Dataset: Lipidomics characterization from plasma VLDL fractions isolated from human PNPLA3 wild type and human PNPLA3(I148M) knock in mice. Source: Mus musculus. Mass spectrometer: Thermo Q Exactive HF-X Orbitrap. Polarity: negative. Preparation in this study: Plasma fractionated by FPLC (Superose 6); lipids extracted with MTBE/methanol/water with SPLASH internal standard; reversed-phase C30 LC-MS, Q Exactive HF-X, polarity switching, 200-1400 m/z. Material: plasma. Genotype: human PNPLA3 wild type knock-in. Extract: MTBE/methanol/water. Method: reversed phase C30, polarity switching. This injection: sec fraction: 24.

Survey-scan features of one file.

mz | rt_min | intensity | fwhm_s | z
250.1603 | 17.83 | 8.8e4 | 7 | -
731.6222 | 17.83 | 7.6e4 | 10 | -
568.8927 | 17.84 | 1.1e5 | 70 | -
372.1270 | 17.84 | 9.4e4 | 28 | -
315.0820 | 17.84 | 7.0e4 | 5 | -
353.9548 | 17.87 | 1.5e5 | 74 | -
842.6734 | 17.87 | 1.3e5 | 5 | -
482.4665 | 17.87 | 1.0e5 | 60 | -
484.9551 | 17.87 | 8.8e4 | 41 | -
719.5865 | 17.87 | 7.9e4 | 10 | -
582.9089 | 17.87 | 7.3e4 | 34 | -
331.1129 | 17.87 | 7.2e4 | 8 | -
375.1640 | 17.87 | 6.7e4 | 12 | -
238.9319 | 17.87 | 6.6e4 | 6 | -
208.0725 | 17.89 | 8.7e4 | 37 | -
260.9159 | 17.89 | 6.5e4 | 5 | -
455.4114 | 17.89 | 6.3e4 | 24 | -
306.9194 | 17.90 | 9.1e4 | 49 | -
762.6027 | 17.90 | 8.5e4 | 27 | -
565.5571 | 17.92 | 6.4e4 | 13 | -
228.9054 | 17.93 | 1.6e5 | 7 | -
362.9414 | 17.93 | 1.1e5 | 80 | -
552.9426 | 17.95 | 6.9e4 | 11 | -
838.9483 | 17.96 | 1.4e5 | 175 | -
414.1246 | 17.98 | 8.7e4 | 11 | -
793.6308 | 17.99 | 8.3e4 | 6 | -
1029.8704 | 17.99 | 6.5e4 | 6 | -
248.8292 | 18.00 | 1.1e5 | 27 | -
656.8227 | 18.00 | 1.0e5 | 84 | -
285.9091 | 18.00 | 9.2e4 | 44 | -
218.0781 | 18.00 | 9.2e4 | 28 | -
496.4825 | 18.00 | 7.9e4 | 36 | -
610.8428 | 18.00 | 7.3e4 | 23 | -
244.1066 | 18.00 | 6.3e4 | 4 | -
237.0757 | 18.02 | 1.2e5 | 36 | -
224.9433 | 18.03 | 1.3e5 | 10 | -
266.9101 | 18.03 | 9.0e4 | 18 | -
510.8819 | 18.03 | 6.9e4 | 4 | -
288.9366 | 18.05 | 9.8e4 | 12 | -
425.4002 | 18.05 | 7.3e4 | 9 | -
468.4511 | 18.06 | 6.8e4 | 10 | -
294.1792 | 18.06 | 6.2e4 | 9 | -
624.8595 | 18.08 | 1.0e5 | 34 | -
235.9192 | 18.08 | 8.9e4 | 35 | -
758.6082 | 18.08 | 8.1e4 | 8 | -
640.8094 | 18.08 | 6.3e4 | 14 | -
735.5823 | 18.09 | 1.4e5 | 62 | -
556.5015 | 18.11 | 6.7e4 | 17 | -
482.9577 | 18.12 | 9.6e4 | 40 | -
304.9144 | 18.12 | 8.0e4 | 92 | -
260.9160 | 18.12 | 6.2e4 | 13 | -
300.0817 | 18.14 | 1.0e5 | 13 | -
536.8642 | 18.14 | 8.1e4 | 29 | -
248.9322 | 18.14 | 8.0e4 | 6 | -
285.9673 | 18.15 | 7.5e4 | 9 | -
331.1127 | 18.15 | 6.3e4 | 5 | -
414.1247 | 18.17 | 8.3e4 | 6 | -
734.5929 | 18.19 | 1.9e5 | 6 | -
249.1196 | 18.19 | 7.9e4 | 12 | -
652.8286 | 18.19 | 7.1e4 | 32 | -
257.1254 | 18.19 | 6.8e4 | 8 | -
300.9762 | 18.19 | 6.0e4 | 5 | -
248.9365 | 18.21 | 1.3e5 | 18 | -
230.0976 | 18.21 | 9.3e4 | 20 | -
567.5368 | 18.21 | 8.3e4 | 28 | -
238.9317 | 18.21 | 8.0e4 | 13 | -
245.9889 | 18.21 | 6.7e4 | 15 | -
525.4700 | 18.21 | 5.9e4 | 13 | -
386.1299 | 18.23 | 8.2e4 | 44 | -
793.6287 | 18.23 | 6.5e4 | 13 | -
513.4521 | 18.23 | 6.3e4 | 13 | -
540.8579 | 18.24 | 9.4e4 | 132 | -
358.0868 | 18.24 | 8.1e4 | 27 | -
550.9445 | 18.24 | 6.9e4 | 12 | -
233.9308 | 18.26 | 2.5e5 | 57 | -
228.9054 | 18.26 | 2.4e5 | 6 | -
390.8713 | 18.26 | 1.9e5 | 4 | -
232.9317 | 18.26 | 1.8e5 | 12 | -
236.9297 | 18.26 | 1.7e5 | 26 | -
317.9655 | 18.26 | 1.3e5 | 12 | -
225.8970 | 18.26 | 1.2e5 | 23 | -
356.9013 | 18.26 | 1.0e5 | 13 | -
247.7949 | 18.26 | 9.0e4 | 16 | -
209.9264 | 18.26 | 7.2e4 | 15 | -
411.3847 | 18.26 | 6.7e4 | 6 | -
200.9191 | 18.27 | 1.6e5 | 22 | -
224.9396 | 18.29 | 1.4e5 | 14 | -
241.0946 | 18.29 | 8.4e4 | 21 | -
525.4902 | 18.29 | 6.0e4 | 16 | -
248.7295 | 18.30 | 1.4e5 | 12 | -
709.6471 | 18.30 | 8.6e4 | 61 | -
238.0078 | 18.30 | 7.9e4 | 23 | -
300.0816 | 18.32 | 8.9e4 | 18 | -
539.5049 | 18.33 | 1.5e5 | 62 | -
554.8738 | 18.33 | 1.0e5 | 61 | -
248.8268 | 18.33 | 9.7e4 | 10 | -
552.9425 | 18.33 | 6.8e4 | 24 | -
927.6794 | 18.35 | 1.4e5 | 10 | 1
798.6070 | 18.35 | 1.2e5 | 28 | -
856.6898 | 18.36 | 1.8e5 | 5 | 1
375.1640 | 18.36 | 8.0e4 | 17 | -
713.6210 | 18.36 | 7.0e4 | 5 | -
565.5570 | 18.36 | 7.0e4 | 11 | -
288.9365 | 18.36 | 6.7e4 | 7 | -
399.9598 | 18.38 | 1.0e5 | 20 | -
540.8578 | 18.38 | 8.3e4 | 5 | -
372.1268 | 18.38 | 8.3e4 | 11 | -
550.9447 | 18.38 | 7.6e4 | 14 | -
374.9070 | 18.39 | 6.8e4 | 10 | -
642.8062 | 18.39 | 6.6e4 | 8 | -
357.1165 | 18.41 | 9.8e4 | 22 | -
514.8938 | 18.42 | 1.1e5 | 42 | -
273.1204 | 18.42 | 8.2e4 | 12 | -
582.9084 | 18.42 | 8.1e4 | 10 | -
341.1583 | 18.42 | 5.9e4 | 5 | -
495.4789 | 18.44 | 2.1e5 | 78 | -
315.1424 | 18.44 | 6.4e4 | 11 | -
346.9974 | 18.45 | 8.7e4 | 36 | -
213.0990 | 18.45 | 7.1e4 | 14 | -
356.9011 | 18.47 | 1.0e5 | 3 | -
411.3852 | 18.48 | 6.0e4 | 11 | -
1079.8585 | 18.49 | 1.6e5 | 6 | 1
991.9027 | 18.49 | 1.0e5 | 8 | -
285.9092 | 18.49 | 9.4e4 | 33 | -
719.5870 | 18.49 | 8.1e4 | 9 | -
208.0725 | 18.49 | 7.2e4 | 7 | -
219.0983 | 18.51 | 8.4e4 | 29 | -
304.9145 | 18.51 | 7.8e4 | 6 | -
500.9068 | 18.51 | 7.4e4 | 21 | -
482.4665 | 18.52 | 7.9e4 | 29 | -
231.0484 | 18.52 | 7.6e4 | 9 | -
342.0535 | 18.52 | 7.5e4 | 11 | -
257.1256 | 18.52 | 6.3e4 | 13 | -
212.9879 | 18.52 | 6.0e4 | 8 | -
362.9413 | 18.54 | 8.7e4 | 12 | -
496.4828 | 18.54 | 7.8e4 | 25 | -
736.5851 | 18.54 | 7.3e4 | 27 | -
249.1184 | 18.55 | 9.3e4 | 29 | -
315.0820 | 18.55 | 9.3e4 | 67 | -
273.1205 | 18.55 | 7.8e4 | 6 | -
276.1037 | 18.55 | 5.7e4 | 12 | -
560.8760 | 18.57 | 1.1e5 | 6 | -
230.0413 | 18.57 | 9.1e4 | 59 | -
248.8269 | 18.57 | 8.8e4 | 16 | -
224.9424 | 18.58 | 1.6e5 | 42 | -
396.8914 | 18.58 | 9.0e4 | 72 | -
230.0975 | 18.58 | 7.2e4 | 18 | -
292.0904 | 18.58 | 6.6e4 | 28 | -
731.6220 | 18.58 | 6.1e4 | 7 | -
227.0282 | 18.60 | 1.1e5 | 23 | -
654.8255 | 18.60 | 1.0e5 | 62 | -
556.5013 | 18.60 | 1.0e5 | 16 | -
457.1667 | 18.60 | 6.6e4 | 7 | -
425.4003 | 18.61 | 9.9e4 | 55 | -
235.9192 | 18.61 | 8.5e4 | 8 | -
207.9309 | 18.63 | 9.5e4 | 34 | -
690.9553 | 18.63 | 9.1e4 | 57 | -
640.8100 | 18.63 | 7.3e4 | 27 | -
236.1056 | 18.63 | 7.2e4 | 6 | -
455.4108 | 18.63 | 5.8e4 | 12 | -
331.1125 | 18.64 | 7.3e4 | 11 | -
840.9456 | 18.66 | 1.2e5 | 22 | -
798.6069 | 18.66 | 1.1e5 | 27 | -
482.9574 | 18.66 | 8.4e4 | 45 | -
624.8593 | 18.66 | 8.0e4 | 8 | -
241.0947 | 18.66 | 7.4e4 | 12 | -
304.9143 | 18.66 | 6.3e4 | 4 | -
579.5727 | 18.67 | 7.7e4 | 12 | -
428.1014 | 18.67 | 6.3e4 | 7 | -
247.0942 | 18.67 | 5.9e4 | 7 | -
218.0780 | 18.69 | 9.0e4 | 72 | -
224.9395 | 18.70 | 1.3e5 | 11 | -
249.2142 | 18.70 | 1.1e5 | 15 | -
483.4428 | 18.70 | 7.2e4 | 6 | -
500.4387 | 18.70 | 7.0e4 | 21 | -
248.7293 | 18.71 | 1.2e5 | 17 | -
719.5863 | 18.71 | 7.6e4 | 13 | -
262.9895 | 18.74 | 9.7e4 | 42 | -
374.9073 | 18.74 | 7.8e4 | 6 | -
231.0484 | 18.74 | 7.3e4 | 23 | -
250.9643 | 18.76 | 7.4e4 | 10 | -
259.9357 | 18.76 | 6.1e4 | 4 | -
264.9343 | 18.77 | 9.1e4 | 37 | -
342.0532 | 18.77 | 5.8e4 | 6 | -
550.9448 | 18.80 | 7.4e4 | 11 | -
399.9596 | 18.82 | 8.5e4 | 4 | -
344.0907 | 18.82 | 6.7e4 | 15 | -
524.5133 | 18.82 | 6.2e4 | 12 | -
266.9103 | 18.83 | 1.0e5 | 68 | -
386.1299 | 18.83 | 9.3e4 | 11 | -
439.8890 | 18.83 | 8.3e4 | 9 | -
484.9548 | 18.83 | 7.1e4 | 26 | -
260.9160 | 18.83 | 6.2e4 | 10 | -
248.8293 | 18.85 | 1.1e5 | 89 | -
346.9973 | 18.86 | 7.2e4 | 21 | -
348.8701 | 18.88 | 2.6e5 | 7 | -
294.9536 | 18.88 | 1.4e5 | 205 | -
238.9318 | 18.88 | 8.6e4 | 29 | -
235.9192 | 18.88 | 8.1e4 | 18 | -
306.9193 | 18.89 | 1.0e5 | 49 | -
